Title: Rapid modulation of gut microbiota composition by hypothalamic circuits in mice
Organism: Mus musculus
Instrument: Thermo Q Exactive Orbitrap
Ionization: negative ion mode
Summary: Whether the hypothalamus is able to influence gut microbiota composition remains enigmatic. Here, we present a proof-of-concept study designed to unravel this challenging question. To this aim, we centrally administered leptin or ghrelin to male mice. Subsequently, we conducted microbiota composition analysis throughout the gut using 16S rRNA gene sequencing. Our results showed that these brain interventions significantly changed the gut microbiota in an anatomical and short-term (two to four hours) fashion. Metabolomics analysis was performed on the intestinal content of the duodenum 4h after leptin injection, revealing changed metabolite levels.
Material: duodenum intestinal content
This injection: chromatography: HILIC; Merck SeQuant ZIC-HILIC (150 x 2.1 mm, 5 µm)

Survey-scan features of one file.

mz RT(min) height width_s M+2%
254.015 16.73 4.9e4 19 -
372.225 16.73 3.5e4 22 -
130.063 16.73 3.3e4 22 -
436.307 16.73 2.4e4 22 -
225.100 16.78 6.5e5 16 -
90.980 16.78 3.9e5 16 -
288.095 16.78 2.4e5 16 -
296.136 16.78 1.2e5 13 -
91.023 16.78 7.6e4 29 -
158.047 16.78 5.3e4 71 -
118.905 16.78 4.7e4 90 -
98.026 16.78 4.2e4 51 -
378.199 16.78 3.6e4 13 -
267.953 16.78 3.6e4 13 -
325.239 16.78 3.1e4 32 -
114.021 16.78 3.0e4 26 -
345.214 16.83 2.5e5 13 -
568.310 16.83 1.3e5 16 -
531.277 16.83 9.2e4 13 -
185.013 16.83 8.9e4 58 -
128.039 16.83 3.7e4 19 -
165.057 16.83 3.1e4 58 -
143.072 16.83 2.9e4 42 -
138.032 16.83 2.8e4 19 -
213.086 16.89 1.7e5 13 -
574.311 16.89 1.1e5 13 -
192.034 16.89 9.8e4 32 -
281.073 16.89 5.9e4 13 -
230.076 16.89 5.9e4 13 -
255.010 16.89 5.0e4 58 -
237.950 16.89 4.2e4 16 -
274.023 16.89 3.3e4 39 -
134.001 16.89 2.5e4 32 -
218.964 16.94 2.3e5 19 -
172.959 16.94 1.7e5 19 -
208.935 16.94 1.4e5 19 -
291.028 16.94 9.9e4 16 -
153.114 16.94 5.1e4 19 -
114.991 16.94 4.4e4 247 -
173.010 16.94 4.3e4 16 -
